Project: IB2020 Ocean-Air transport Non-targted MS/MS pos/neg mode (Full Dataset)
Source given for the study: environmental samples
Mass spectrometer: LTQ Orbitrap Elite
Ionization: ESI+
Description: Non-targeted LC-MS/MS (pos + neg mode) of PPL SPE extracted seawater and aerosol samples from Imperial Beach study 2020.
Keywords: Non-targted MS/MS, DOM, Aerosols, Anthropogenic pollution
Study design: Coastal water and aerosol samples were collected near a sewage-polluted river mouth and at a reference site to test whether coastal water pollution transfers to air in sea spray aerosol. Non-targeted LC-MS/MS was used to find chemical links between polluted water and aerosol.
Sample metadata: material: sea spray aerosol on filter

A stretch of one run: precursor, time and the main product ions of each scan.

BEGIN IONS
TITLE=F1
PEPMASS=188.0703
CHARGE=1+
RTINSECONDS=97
90.9799 1
105.9238 1
106.0861 2
120.8907 1
133.0931 1
142.0862 1
144.0804 1
154.0525 1
163.8321 1
168.0573 1
170.0815 2
171.9373 1
173.0827 1
188.0697 100
END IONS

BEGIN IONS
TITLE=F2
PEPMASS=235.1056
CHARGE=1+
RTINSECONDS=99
111.0531 16
119.0854 1
131.9733 1
151.0385 38
175.0863 1
179.1057 1
189.0905 1
189.1268 1
207.1150 1
217.0151 1
217.0965 2
217.1225 1
217.1579 1
235.1057 100
END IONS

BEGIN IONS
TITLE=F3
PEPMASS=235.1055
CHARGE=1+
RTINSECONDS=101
107.0484 1
111.0531 15
129.0651 1
131.9740 1
136.0752 2
151.0384 39
175.0742 1
189.1621 1
207.0303 2
207.1125 1
217.0149 1
217.0984 2
217.1585 1
235.1059 100
END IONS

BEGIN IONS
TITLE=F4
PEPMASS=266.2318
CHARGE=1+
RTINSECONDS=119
60.9466 11
102.1273 31
152.8492 11
206.1172 23
230.0799 11
230.1156 19
234.1129 14
242.9946 41
248.0551 25
248.0898 47
248.1264 100
248.1609 43
256.1299 11
261.0058 11
END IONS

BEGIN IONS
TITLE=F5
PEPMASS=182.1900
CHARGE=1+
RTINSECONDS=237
100.1119 2
182.1905 100
END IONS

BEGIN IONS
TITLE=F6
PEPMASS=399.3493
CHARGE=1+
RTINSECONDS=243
89.0593 4
133.0853 4
153.9611 4
182.1901 100
219.0465 4
262.2852 4
321.7890 4
330.1195 4
381.1501 8
386.1959 4
387.7726 4
END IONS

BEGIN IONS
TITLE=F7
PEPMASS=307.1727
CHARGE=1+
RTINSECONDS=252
85.0836 1
105.0332 1
153.1100 1
185.1361 100
186.1395 8
275.1468 1
307.1730 72
END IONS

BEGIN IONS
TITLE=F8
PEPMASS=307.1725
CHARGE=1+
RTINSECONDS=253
85.0837 2
105.0333 1
153.1100 2
185.1362 100
186.1396 8
275.1470 1
307.1731 74
END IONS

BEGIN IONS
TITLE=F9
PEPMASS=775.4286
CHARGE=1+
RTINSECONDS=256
775.4277 100
775.6050 3
END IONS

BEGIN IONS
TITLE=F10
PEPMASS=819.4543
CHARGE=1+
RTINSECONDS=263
819.4537 100
819.5849 4
819.6457 4
END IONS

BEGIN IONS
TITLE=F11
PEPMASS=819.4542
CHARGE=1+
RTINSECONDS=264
819.4531 100
819.5860 3
819.6448 4
END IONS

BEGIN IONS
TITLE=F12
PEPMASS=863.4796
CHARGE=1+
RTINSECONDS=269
863.4789 100
END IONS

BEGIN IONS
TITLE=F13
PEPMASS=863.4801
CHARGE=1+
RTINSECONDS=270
863.4801 100
863.6227 4
863.6879 4
END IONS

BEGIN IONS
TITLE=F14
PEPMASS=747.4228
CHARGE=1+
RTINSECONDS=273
127.1227 1
215.0631 1
233.7533 1
244.1554 1
288.9910 1
302.2472 1
319.8510 1
326.3778 1
432.3574 1
485.7838 1
577.3854 1
660.2698 1
740.8300 1
747.4221 100
END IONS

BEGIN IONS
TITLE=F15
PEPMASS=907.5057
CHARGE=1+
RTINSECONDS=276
182.1824 1
907.5051 100
END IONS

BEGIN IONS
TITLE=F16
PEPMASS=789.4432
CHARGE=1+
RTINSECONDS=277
789.4426 100
END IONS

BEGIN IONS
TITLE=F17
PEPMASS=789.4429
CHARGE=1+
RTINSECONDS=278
789.4432 100
END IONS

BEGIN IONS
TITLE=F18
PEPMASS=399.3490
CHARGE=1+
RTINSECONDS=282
149.9923 2
182.1897 100
END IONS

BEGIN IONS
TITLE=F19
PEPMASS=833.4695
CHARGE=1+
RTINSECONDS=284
833.4695 100
END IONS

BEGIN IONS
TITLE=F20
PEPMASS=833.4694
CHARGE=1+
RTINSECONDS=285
833.4685 100
END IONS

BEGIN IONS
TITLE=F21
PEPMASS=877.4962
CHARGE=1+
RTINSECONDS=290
877.4948 100
877.6425 3
877.7072 4
END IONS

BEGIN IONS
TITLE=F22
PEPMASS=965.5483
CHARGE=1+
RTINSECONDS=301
206.4817 1
965.5479 100
END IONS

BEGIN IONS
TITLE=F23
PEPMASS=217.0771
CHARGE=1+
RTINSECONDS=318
96.0804 1
105.0331 18
114.0910 1
157.0410 2
217.0772 100
END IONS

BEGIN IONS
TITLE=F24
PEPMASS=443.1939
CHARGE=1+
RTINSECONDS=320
241.0735 4
259.0847 50
260.0881 5
277.0952 100
278.0986 10
282.1005 4
295.1057 3
300.1112 3
301.1354 1
319.1422 1
443.1932 13
END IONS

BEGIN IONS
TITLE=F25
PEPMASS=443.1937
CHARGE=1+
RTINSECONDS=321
241.0736 4
259.0846 42
260.0880 3
277.0951 100
278.0986 9
282.1003 3
295.1056 4
300.1112 4
319.1418 2
443.1927 13
END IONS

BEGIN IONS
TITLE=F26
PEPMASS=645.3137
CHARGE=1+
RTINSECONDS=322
79.1049 3
111.0272 3
116.0902 3
136.0465 4
156.1017 3
166.9850 3
196.0948 4
223.9113 3
259.0844 15
277.0948 50
295.1051 4
429.2903 3
443.1938 100
450.7597 3
END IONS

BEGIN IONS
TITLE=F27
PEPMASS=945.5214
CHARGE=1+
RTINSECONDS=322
217.0816 2
223.0556 2
300.9727 3
417.2084 7
435.2195 15
475.2484 31
476.2489 4
493.2598 73
494.2638 8
533.2910 18
551.3016 51
552.3046 8
609.3334 3
945.5196 100
END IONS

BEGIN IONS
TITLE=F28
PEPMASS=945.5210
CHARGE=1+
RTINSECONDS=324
76.0768 2
197.0518 3
417.2094 7
435.2196 13
475.2495 34
476.2553 3
493.2607 77
494.2621 6
508.4299 3
533.2908 15
551.3019 64
552.3055 5
609.3434 8
945.5209 100
END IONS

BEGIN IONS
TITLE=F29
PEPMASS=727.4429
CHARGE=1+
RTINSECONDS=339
655.3871 1
727.4415 100
END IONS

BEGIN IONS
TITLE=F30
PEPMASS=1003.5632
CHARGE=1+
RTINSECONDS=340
435.2159 4
475.2491 11
476.2485 2
493.2601 30
494.2614 7
533.2913 22
534.2957 6
551.3010 39
552.3052 11
591.3370 6
592.3346 1
609.3428 7
610.3386 3
1003.5605 100
END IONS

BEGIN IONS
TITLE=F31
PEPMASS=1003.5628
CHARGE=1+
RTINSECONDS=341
435.2139 3
475.2493 14
476.2520 5
493.2598 37
494.2639 9
533.2908 22
534.2939 6
551.3016 43
552.3068 11
591.3262 3
592.3288 2
609.3447 8
610.3397 3
1003.5621 100
END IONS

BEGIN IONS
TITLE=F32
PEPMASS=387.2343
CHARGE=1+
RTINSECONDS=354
387.2343 100
END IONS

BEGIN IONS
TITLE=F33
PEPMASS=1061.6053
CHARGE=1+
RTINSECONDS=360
231.0861 3
475.2471 5
493.2602 26
494.2608 4
533.2919 22
534.2899 5
551.3016 48
552.3064 13
591.3339 16
592.3316 4
609.3439 20
610.3411 6
667.3787 4
1061.6029 100
END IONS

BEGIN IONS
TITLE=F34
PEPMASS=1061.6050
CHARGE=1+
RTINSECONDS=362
475.2519 6
493.2621 20
494.2625 5
533.2919 18
534.2932 6
551.3026 43
552.3062 12
591.3317 14
592.3345 5
609.3423 22
610.3424 7
649.3772 3
667.3820 3
1061.6047 100
END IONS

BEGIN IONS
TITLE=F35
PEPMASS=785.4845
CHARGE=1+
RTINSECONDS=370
64.9678 1
99.9524 1
222.0731 1
258.8882 1
332.4102 1
408.7798 1
414.3788 1
437.0963 1
459.7802 1
485.1584 1
785.4833 100
END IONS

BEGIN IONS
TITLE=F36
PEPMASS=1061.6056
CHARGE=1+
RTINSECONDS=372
475.2511 10
493.2611 27
494.2610 5
533.2915 27
534.2961 7
551.3021 57
552.3068 17
591.3326 18
592.3306 5
609.3437 36
610.3452 14
667.3846 9
668.3837 5
1061.6051 100
END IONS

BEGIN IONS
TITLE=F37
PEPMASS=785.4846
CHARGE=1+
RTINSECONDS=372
72.0131 1
93.9620 1
152.1063 1
158.8317 1
204.0581 1
219.9497 1
227.7916 1
249.1542 1
275.1289 1
402.9691 1
594.0371 1
601.6829 1
722.4307 1
785.4835 100
END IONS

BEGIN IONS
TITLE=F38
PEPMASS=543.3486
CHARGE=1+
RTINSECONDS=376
229.1286 1
337.1864 3
462.2700 6
463.2726 3
467.3318 2
468.3380 1
479.2962 37
480.2991 14
499.3583 4
500.3615 2
511.3223 100
512.3251 43
513.3275 2
543.3486 77
END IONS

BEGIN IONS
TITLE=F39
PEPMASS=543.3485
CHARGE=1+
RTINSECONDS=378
337.1859 3
398.2014 1
462.2702 6
463.2733 2
467.3324 2
479.2964 35
480.2991 10
499.3591 4
500.3620 1
511.3224 100
512.3252 29
543.3487 73
END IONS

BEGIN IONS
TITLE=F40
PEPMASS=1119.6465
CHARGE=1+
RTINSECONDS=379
123.9097 4
268.9967 3
493.2611 13
533.2914 13
551.3021 40
552.3054 11
591.3364 14
592.3325 5
592.5349 3
609.3434 33
610.3413 9
649.3724 8
667.3787 9
1119.6456 100
END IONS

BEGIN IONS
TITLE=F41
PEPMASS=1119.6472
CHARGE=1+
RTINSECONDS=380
493.2594 12
533.2878 9
534.2972 5
551.3003 37
552.3073 10
591.3319 15
592.3387 4
609.3430 35
610.3438 9
649.3691 8
650.3649 4
667.3810 8
1119.6427 100
END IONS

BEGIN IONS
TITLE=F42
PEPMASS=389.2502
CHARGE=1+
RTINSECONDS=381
235.0948 1
371.1828 1
389.2501 100
END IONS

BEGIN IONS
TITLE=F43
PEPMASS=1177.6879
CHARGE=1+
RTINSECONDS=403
84.0251 18
127.9987 20
344.8000 22
417.6790 17
551.2962 75
552.3059 35
591.3260 41
609.3462 77
610.3448 42
649.3705 29
650.3754 24
667.3827 36
1152.3799 17
1177.6926 100
END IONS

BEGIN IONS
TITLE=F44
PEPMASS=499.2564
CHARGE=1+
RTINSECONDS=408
115.0748 2
147.1008 2
152.1066 2
253.1644 2
269.1046 3
287.1157 22
296.2061 2
305.1262 100
310.1320 2
323.1374 7
328.1432 5
347.1730 2
481.3062 4
499.2533 20
END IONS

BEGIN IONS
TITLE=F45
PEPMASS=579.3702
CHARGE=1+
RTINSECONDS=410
104.1065 2
184.0731 4
562.3653 1
579.3704 100
END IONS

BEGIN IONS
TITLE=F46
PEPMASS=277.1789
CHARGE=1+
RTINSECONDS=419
97.0641 2
109.0643 4
121.0642 2
121.1007 4
123.0799 9
139.1115 2
167.1061 3
213.1633 8
217.1212 2
231.1737 30
249.0912 2
259.1298 2
259.1685 6
277.1765 100
END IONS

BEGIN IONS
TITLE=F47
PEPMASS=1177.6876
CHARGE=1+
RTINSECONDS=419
493.2543 11
533.2916 22
551.3004 43
552.3022 17
591.3256 19
609.3437 65
610.3421 21
649.3654 18
667.3854 52
668.3884 22
725.4348 24
726.4119 12
1049.4515 9
1177.6846 100
END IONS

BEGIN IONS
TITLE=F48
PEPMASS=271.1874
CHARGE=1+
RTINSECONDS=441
270.0457 4
271.0468 9
271.0742 5
271.0938 7
271.1322 6
271.1874 100
271.2152 16
END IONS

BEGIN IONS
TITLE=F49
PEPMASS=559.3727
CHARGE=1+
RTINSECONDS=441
195.1370 1
249.1472 1
541.3611 8
542.3608 2
543.3677 10
559.3721 100
END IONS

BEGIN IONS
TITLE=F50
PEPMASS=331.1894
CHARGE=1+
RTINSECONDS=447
119.0485 2
134.0600 2
137.0593 4
165.0898 2
196.1685 3
203.1062 16
215.1064 2
243.1377 3
243.1747 3
285.1837 7
289.1455 2
313.1819 2
316.0564 4
331.1860 100
END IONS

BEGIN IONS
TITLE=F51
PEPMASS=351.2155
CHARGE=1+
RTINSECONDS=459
95.0854 1
107.0854 2
133.1011 1
137.0595 2
165.0903 1
167.1060 2
230.1536 2
287.2000 2
291.1017 2
315.1959 1
323.1258 1
333.1112 2
333.2050 5
351.2115 100
END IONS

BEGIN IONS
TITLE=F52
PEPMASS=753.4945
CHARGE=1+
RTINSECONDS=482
753.4941 100
753.6134 3
753.6627 3
END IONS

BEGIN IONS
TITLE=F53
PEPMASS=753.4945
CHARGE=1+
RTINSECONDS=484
753.4942 100
753.6141 3
753.6622 3
END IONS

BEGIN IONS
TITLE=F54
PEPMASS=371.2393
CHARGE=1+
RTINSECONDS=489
371.2057 81
371.2389 100
371.2702 4
END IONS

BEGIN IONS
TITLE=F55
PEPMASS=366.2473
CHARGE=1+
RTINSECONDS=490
338.1375 100
END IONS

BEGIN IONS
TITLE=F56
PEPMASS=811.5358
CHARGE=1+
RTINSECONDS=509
811.5350 100
END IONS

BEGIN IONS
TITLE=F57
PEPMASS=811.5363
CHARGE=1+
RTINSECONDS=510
431.3011 1
811.5357 100
END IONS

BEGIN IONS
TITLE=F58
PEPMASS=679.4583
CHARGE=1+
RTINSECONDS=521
679.4579 100
END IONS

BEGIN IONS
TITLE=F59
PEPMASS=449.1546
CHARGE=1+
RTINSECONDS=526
111.9622 53
188.1646 70
222.1844 91
240.2518 52
243.0468 57
257.2673 69
279.9964 75
314.2995 57
315.3060 93
365.2226 68
373.3476 100
431.9962 92
435.7649 57
446.5078 54
END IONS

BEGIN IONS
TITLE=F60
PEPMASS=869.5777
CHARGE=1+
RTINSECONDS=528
425.1656 1
869.5772 100
END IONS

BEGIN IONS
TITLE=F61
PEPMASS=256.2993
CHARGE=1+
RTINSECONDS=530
160.0300 1
184.0303 1
188.0252 1
208.0303 1
212.0248 1
220.0296 1
226.0412 1
236.0254 1
240.0191 1
256.2990 100
END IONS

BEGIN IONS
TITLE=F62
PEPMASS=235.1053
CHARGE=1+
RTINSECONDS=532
111.0532 22
151.0385 55
152.0418 3
235.1054 100
END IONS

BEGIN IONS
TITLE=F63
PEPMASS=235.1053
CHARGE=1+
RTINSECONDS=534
111.0532 17
151.0385 46
152.0418 1
235.1054 100
END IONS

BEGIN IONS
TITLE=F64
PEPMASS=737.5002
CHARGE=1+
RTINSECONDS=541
737.4998 100
737.6120 3
END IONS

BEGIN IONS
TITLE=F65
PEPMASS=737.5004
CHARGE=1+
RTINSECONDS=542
737.4996 100
737.6124 3
737.6624 3
END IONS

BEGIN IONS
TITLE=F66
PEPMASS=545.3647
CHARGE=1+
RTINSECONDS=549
503.3186 1
545.3644 100
END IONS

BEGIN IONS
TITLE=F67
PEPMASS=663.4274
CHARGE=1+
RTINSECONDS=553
663.4265 100
END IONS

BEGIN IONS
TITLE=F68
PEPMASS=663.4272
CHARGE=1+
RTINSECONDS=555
663.4267 100
END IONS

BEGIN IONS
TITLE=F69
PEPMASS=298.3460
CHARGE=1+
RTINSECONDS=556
298.0771 32
298.1188 3
298.1519 2
298.2513 3
298.3463 100
END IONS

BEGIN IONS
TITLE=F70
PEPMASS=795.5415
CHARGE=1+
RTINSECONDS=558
795.5406 100
795.7231 3
END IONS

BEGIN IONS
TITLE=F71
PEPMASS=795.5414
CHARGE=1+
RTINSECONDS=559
795.5411 100
795.6688 3
END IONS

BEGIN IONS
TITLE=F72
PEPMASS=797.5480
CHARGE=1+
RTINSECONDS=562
796.5439 100
797.5369 96
END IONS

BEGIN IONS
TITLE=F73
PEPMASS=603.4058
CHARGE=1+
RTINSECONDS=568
561.3578 1
603.4049 100
END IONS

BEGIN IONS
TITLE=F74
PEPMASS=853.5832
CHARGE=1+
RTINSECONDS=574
853.5826 100
END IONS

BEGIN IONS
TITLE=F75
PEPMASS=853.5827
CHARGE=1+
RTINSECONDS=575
853.5826 100
END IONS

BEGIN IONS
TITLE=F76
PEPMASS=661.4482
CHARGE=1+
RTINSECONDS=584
619.3976 1
661.4482 100
END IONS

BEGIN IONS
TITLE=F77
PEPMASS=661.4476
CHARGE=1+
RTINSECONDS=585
661.4480 100
661.5442 3
661.5864 3
END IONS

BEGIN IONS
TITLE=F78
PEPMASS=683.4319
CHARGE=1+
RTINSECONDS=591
683.4316 100
END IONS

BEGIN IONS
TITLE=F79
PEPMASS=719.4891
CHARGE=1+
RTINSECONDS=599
677.4441 1
719.4890 100
END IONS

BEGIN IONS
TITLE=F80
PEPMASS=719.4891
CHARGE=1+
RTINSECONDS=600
719.4891 100
END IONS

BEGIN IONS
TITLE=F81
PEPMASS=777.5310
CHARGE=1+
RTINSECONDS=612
735.4846 1
777.5314 100
END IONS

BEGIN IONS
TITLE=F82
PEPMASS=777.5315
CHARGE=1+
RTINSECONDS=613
777.5306 100
END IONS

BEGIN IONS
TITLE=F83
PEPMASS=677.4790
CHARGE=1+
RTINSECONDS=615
677.4787 100
END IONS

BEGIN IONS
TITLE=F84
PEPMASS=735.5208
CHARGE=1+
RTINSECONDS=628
735.5201 100
END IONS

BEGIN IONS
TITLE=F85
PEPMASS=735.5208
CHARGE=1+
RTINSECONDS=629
735.5208 100
735.6315 4
735.6840 4
END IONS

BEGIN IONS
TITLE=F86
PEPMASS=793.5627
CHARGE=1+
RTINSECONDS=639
793.5626 100
793.6876 4
793.7454 4
END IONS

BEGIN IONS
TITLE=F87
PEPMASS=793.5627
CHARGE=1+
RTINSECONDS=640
793.5624 100
END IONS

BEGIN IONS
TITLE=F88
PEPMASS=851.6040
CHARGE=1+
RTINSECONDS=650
851.6040 100
851.7432 3
851.8076 4
END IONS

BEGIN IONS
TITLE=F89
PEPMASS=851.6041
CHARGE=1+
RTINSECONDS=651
851.6042 100
851.8075 4
END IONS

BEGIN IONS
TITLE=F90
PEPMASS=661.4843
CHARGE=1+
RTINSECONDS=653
661.4836 100
END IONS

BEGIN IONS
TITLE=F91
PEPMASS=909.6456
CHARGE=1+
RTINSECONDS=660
909.6449 100
909.7980 3
909.8697 4
END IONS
